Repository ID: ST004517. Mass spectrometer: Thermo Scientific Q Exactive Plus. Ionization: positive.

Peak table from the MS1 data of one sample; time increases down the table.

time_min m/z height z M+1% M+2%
7.69 193.0497 7.2e5 - - -
7.69 344.1707 6.3e5 1 17 -
7.69 622.4010 5.5e5 1 27 -
7.70 531.3010 2.0e6 1 26 5
7.70 576.3591 5.5e5 1 33 -
7.73 347.1991 4.4e6 2 34 -
7.73 710.4167 4.1e6 1 35 9
7.73 378.2410 1.5e6 2 39 -
7.73 337.1760 7.5e5 1 17 -
7.76 724.3961 9.6e5 1 34 9
7.79 393.2644 3.3e6 2 40 -
7.79 400.2179 2.9e6 1 17 -
7.79 723.4373 9.8e5 1 31 -
7.79 768.4949 9.0e5 1 29 11
7.79 381.7266 6.9e5 - - -
7.79 384.7514 5.6e5 2 47 -
7.81 360.2069 1.6e6 2 37 -
7.81 562.3070 1.5e6 1 27 6
7.81 368.7201 8.9e5 2 33 -
7.81 518.3171 6.3e5 1 20 -
7.83 303.1705 2.2e6 1 18 -
7.83 371.2158 1.7e6 2 36 -
7.83 362.7020 7.1e5 2 34 -
7.84 88.0758 2.8e6 - - -
7.84 431.2725 8.2e5 2 39 -
7.84 578.3746 4.7e5 1 29 -
7.85 288.1266 5.4e5 - - -
7.87 253.1510 1.8e6 2 27 -
7.87 380.2005 7.3e5 1 18 -
7.87 295.2117 5.1e5 1 16 -
7.89 430.3011 6.4e5 1 19 -
7.91 369.2121 4.3e6 2 39 -
7.91 754.4429 2.4e6 1 36 10
7.91 400.2541 2.1e6 2 38 -
7.93 575.3272 1.9e6 1 26 5
7.93 620.3850 6.5e5 1 29 -
7.95 415.2773 3.9e6 2 43 -
7.95 812.5209 8.5e5 1 36 -
7.95 403.7396 6.3e5 2 41 -
7.95 768.4221 5.9e5 1 38 10
7.95 406.7642 5.8e5 2 53 -
7.95 767.4633 5.1e5 1 33 -
7.96 146.0601 1.8e6 1 10 -
7.97 163.1330 1.2e6 1 9 -
7.97 312.1443 5.8e5 1 16 -
7.99 382.2200 1.6e6 2 39 -
7.99 390.7333 8.5e5 - - -
7.99 453.2855 8.5e5 2 45 -
7.99 380.2005 6.3e5 - - -
7.99 376.2017 5.3e5 2 39 -
8.00 393.2288 2.3e6 2 42 -
8.00 384.7156 9.1e5 2 35 -
8.04 265.1510 9.3e5 2 32 -
8.04 799.4725 6.6e5 - - -
8.04 562.3432 6.0e5 1 25 -
8.04 364.2436 6.0e5 2 36 -
8.07 343.1389 3.4e6 1 17 2
8.07 388.1966 2.8e6 1 18 3
8.07 365.1208 2.2e6 1 17 -
8.07 237.0758 1.6e6 1 13 -
8.08 422.2671 2.3e6 2 37 -
8.08 798.4690 1.8e6 - - -
8.08 606.3330 1.7e6 1 28 -
8.11 828.5159 3.8e6 1 41 13
8.11 437.2906 3.3e6 2 44 -
8.11 444.2440 2.7e6 1 20 4
8.11 425.7526 6.6e5 2 39 -
8.11 428.7774 5.0e5 2 42 -
8.12 415.2416 3.0e6 2 38 -
8.13 88.0758 2.7e6 - - -
8.15 404.2329 1.8e6 2 40 -
8.15 619.3536 1.6e6 1 30 -
8.15 412.7462 8.0e5 - - -
8.15 475.2986 7.7e5 2 45 -
8.15 474.3271 4.9e5 1 26 -
8.16 218.1301 7.9e5 2 22 -
8.16 398.2146 5.6e5 - - -
8.18 406.7287 1.1e6 2 37 -
8.19 356.2644 4.7e5 1 17 -
8.22 386.2567 7.0e5 2 35 -
8.23 444.2803 1.8e6 2 41 -
8.23 842.4951 9.1e5 1 45 -
8.23 119.0492 4.8e5 - - -
8.26 459.3035 2.8e6 2 50 -
8.26 872.5419 2.3e6 1 44 13
8.26 447.7656 7.7e5 2 38 -
8.26 606.3691 5.8e5 1 27 -
8.26 450.7902 5.4e5 2 46 -
8.27 337.1758 1.2e6 1 18 -
8.28 437.2544 3.0e6 2 42 -
8.28 240.1431 2.7e6 2 22 -
8.28 650.3591 1.5e6 1 31 8
8.28 497.3113 7.6e5 2 48 -
8.28 479.2783 6.7e5 - - -
8.30 426.2459 1.4e6 2 35 -
8.30 434.7593 5.1e5 - - -
8.31 91.0542 5.5e5 - - -
8.32 374.1446 4.9e5 1 16 -
8.34 349.2201 3.9e6 2 34 -
8.34 340.7069 2.3e6 2 31 -
8.34 318.1962 1.7e6 2 32 -
8.34 253.1509 1.6e6 2 25 -
8.34 428.7413 1.1e6 2 43 -
8.34 663.3793 8.7e5 1 28 -
8.35 420.2272 5.9e5 2 42 -
8.36 88.0758 2.9e6 - - -
8.38 435.2511 4.2e6 2 40 -
8.38 466.2933 1.5e6 2 49 -
8.38 886.5211 6.9e5 1 46 15
8.38 408.2696 5.9e5 2 36 -
8.38 518.3529 5.0e5 1 23 -
8.39 387.1648 2.9e6 1 18 -
8.39 432.2227 2.8e6 1 17 -
8.39 481.3165 2.8e6 2 48 -
8.39 916.5677 2.7e6 1 46 15
8.39 409.1467 1.5e6 1 18 -
8.39 237.0755 6.2e5 - - -
8.40 488.2697 2.9e6 1 24 3
8.40 519.3244 8.6e5 2 46 -
8.40 469.7783 6.5e5 2 45 -
8.40 444.2440 4.9e5 2 49 -
8.40 944.5992 4.8e5 - - -
8.43 448.2591 1.2e6 2 49 -
8.43 456.7720 5.0e5 - - -
8.44 459.2675 3.0e6 2 44 -
8.46 252.1432 3.6e6 2 26 -
8.46 356.2099 6.4e5 2 29 -
8.46 650.3954 6.3e5 1 26 -
8.47 176.0707 3.4e6 1 10 -
8.47 694.3853 1.4e6 1 33 9
8.47 130.0652 1.1e6 - - -
8.47 442.2405 6.8e5 2 42 -
8.47 400.2905 6.1e5 1 18 -
8.48 450.7542 1.2e6 2 47 -
8.48 930.5474 5.8e5 - - -
8.51 340.2092 3.2e6 2 31 -
8.51 354.2066 1.2e6 2 37 -
8.51 707.4053 6.7e5 1 33 -
8.52 503.3298 2.1e6 2 50 -
8.52 960.5942 1.7e6 1 53 17
8.52 488.3066 1.3e6 2 46 -
8.52 430.2827 6.5e5 2 44 -
8.52 718.2317 4.8e5 1 39 -
8.52 491.7914 4.8e5 2 67 -
8.54 218.2116 2.9e6 1 10 -
8.54 541.3373 6.3e5 2 58 -
8.54 466.2571 5.4e5 2 58 -
8.56 470.2720 1.3e6 2 41 -
8.56 174.1853 7.0e5 - - -
8.56 478.7851 5.0e5 - - -
8.58 228.1360 2.1e6 1 8 -
8.58 386.2564 6.5e5 2 39 -
8.58 974.5730 5.6e5 1 48 -
8.58 466.2367 5.0e5 - - -
8.58 502.2489 4.9e5 1 20 -
8.58 562.3792 4.8e5 1 22 -
8.59 127.0154 3.9e6 1 2 -
8.59 481.2804 3.4e6 2 45 -
8.59 205.0601 8.7e5 - - -
8.60 472.7671 1.4e6 2 43 -
8.60 418.1705 7.9e5 1 19 -
8.60 464.2533 7.5e5 2 43 -
8.60 89.0597 6.0e5 - - -
8.62 468.2489 8.5e5 1 33 -
8.62 563.3505 6.3e5 2 53 -
8.63 510.3197 9.7e5 2 52 -
8.63 694.4212 5.3e5 1 33 -
8.64 479.2770 3.9e6 2 47 -
8.64 532.2958 2.3e6 1 25 5
8.64 431.1910 2.0e6 1 20 -
8.64 525.3429 1.9e6 2 50 -
8.64 476.2488 1.5e6 1 21 -
8.64 1004.6204 1.2e6 1 54 19
8.64 738.4112 1.1e6 1 36 11
8.64 369.7094 6.6e5 2 33 -
8.64 513.8045 6.0e5 2 48 -
8.64 453.1728 5.2e5 1 28 -
8.66 378.2226 1.7e6 2 37 -
8.66 452.2957 6.2e5 2 36 -
8.67 768.4580 4.1e6 1 37 9
8.67 362.2221 2.5e6 2 38 -
8.67 376.2197 1.5e6 2 32 -
8.67 407.2617 5.5e5 2 48 -
8.68 492.2848 1.0e6 2 53 -
8.68 488.2703 6.4e5 2 45 -
8.70 503.2935 3.4e6 2 46 -
8.70 444.3165 5.7e5 1 25 -
8.72 408.2697 6.8e5 2 37 -
8.75 494.7803 1.2e6 2 44 -
8.75 468.2493 1.0e6 1 31 -
8.75 532.3328 8.7e5 2 63 -
8.75 486.2664 6.9e5 2 46 -
8.75 585.3638 5.1e5 2 58 -
8.76 501.2902 4.1e6 2 44 -
8.76 547.3561 1.7e6 2 55 -
8.76 1048.6468 1.3e6 1 46 -
8.76 535.8178 6.0e5 2 46 -
8.78 474.3088 5.5e5 2 47 -
8.79 326.2538 1.6e6 1 16 -
8.80 400.2360 2.7e6 2 40 -
